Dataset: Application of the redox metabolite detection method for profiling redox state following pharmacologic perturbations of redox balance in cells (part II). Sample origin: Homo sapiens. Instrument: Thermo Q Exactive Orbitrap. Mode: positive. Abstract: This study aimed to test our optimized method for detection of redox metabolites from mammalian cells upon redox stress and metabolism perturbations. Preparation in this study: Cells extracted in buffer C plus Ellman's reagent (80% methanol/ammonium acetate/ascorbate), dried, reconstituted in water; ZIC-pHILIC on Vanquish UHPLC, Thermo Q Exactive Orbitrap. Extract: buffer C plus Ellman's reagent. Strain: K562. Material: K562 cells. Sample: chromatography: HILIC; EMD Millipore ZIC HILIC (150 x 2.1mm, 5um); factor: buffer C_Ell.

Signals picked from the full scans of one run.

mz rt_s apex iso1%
96.957 993 5.6e4 -
174.992 993 5.0e4 -
201.972 993 4.9e4 -
164.067 993 4.8e4 -
220.919 993 4.6e4 -
211.169 993 4.6e4 -
223.954 993 4.6e4 -
220.887 993 4.4e4 -
159.168 999 9.8e4 -
621.568 1001 8.0e4 -
125.071 1006 1.1e5 -
212.105 1006 5.2e4 -
146.159 1010 4.8e4 -
128.107 1012 4.6e4 -
146.159 1019 5.7e4 -
621.442 1023 6.1e4 -
212.086 1023 4.4e4 -
274.943 1030 5.5e4 -
146.159 1030 5.4e4 -
710.219 1032 8.3e4 -
172.133 1039 5.9e4 -
273.959 1041 5.9e4 -
197.017 1043 8.2e4 -
146.170 1043 4.9e4 -
374.902 1047 6.4e4 -
143.039 1050 2.2e5 -
297.959 1052 6.0e4 -
376.891 1054 5.4e4 -
621.567 1056 4.6e4 -
458.688 1058 1.1e5 -
212.084 1058 6.2e4 -
146.159 1058 5.6e4 -
82.014 1063 5.4e4 -
146.171 1065 5.5e4 -
212.086 1065 5.3e4 -
709.933 1067 7.8e4 -
174.001 1072 4.5e4 -
128.953 1076 8.8e5 -
621.317 1076 6.5e4 -
212.105 1076 4.9e4 -
710.219 1078 1.1e5 -
146.159 1078 6.8e4 -
153.091 1078 5.2e4 -
131.162 1078 4.5e4 -
296.925 1080 1.2e5 -
214.099 1082 6.3e4 -
136.950 1085 9.4e4 -
212.105 1085 5.0e4 -
123.117 1085 4.9e4 -
86.060 1085 4.4e4 -
162.929 1089 1.7e5 -
146.159 1093 4.9e4 -
621.317 1098 6.6e4 -
130.050 1100 4.3e5 7
218.948 1100 1.4e5 -
181.939 1102 6.8e4 -
621.441 1102 5.1e4 -
260.879 1104 6.1e4 -
219.982 1107 6.9e4 -
212.105 1107 4.6e4 -
120.023 1109 7.1e4 -
196.967 1109 4.5e4 -
202.921 1111 2.6e5 -
144.927 1111 9.3e4 -
710.076 1111 8.2e4 -
362.897 1111 7.1e4 -
146.171 1111 5.0e4 -
284.920 1111 4.9e4 -
140.971 1113 2.1e5 -
268.893 1113 1.8e5 -
186.944 1113 1.0e5 -
186.912 1115 2.4e5 -
226.904 1115 2.0e5 -
180.964 1115 1.9e5 -
308.885 1115 1.6e5 -
374.856 1115 1.2e5 -
484.894 1115 1.2e5 -
226.936 1115 8.1e4 -
378.904 1115 5.2e4 -
242.914 1115 4.9e4 -
266.896 1117 1.8e5 -
414.849 1117 1.0e5 -
482.822 1117 9.2e4 -
546.793 1117 8.8e4 -
292.907 1117 8.6e4 -
378.878 1117 8.3e4 -
358.879 1117 6.8e4 -
480.821 1117 6.0e4 -
398.872 1117 5.8e4 -
312.907 1117 5.4e4 -
206.943 1117 5.3e4 -
250.187 1117 5.2e4 -
139.112 1117 4.6e4 -
398.839 1120 7.3e4 -
531.815 1120 7.0e4 -
146.159 1120 7.0e4 -
652.756 1120 6.1e4 -
444.850 1120 5.3e4 -
551.812 1122 5.6e4 -
89.107 1124 1.1e5 -
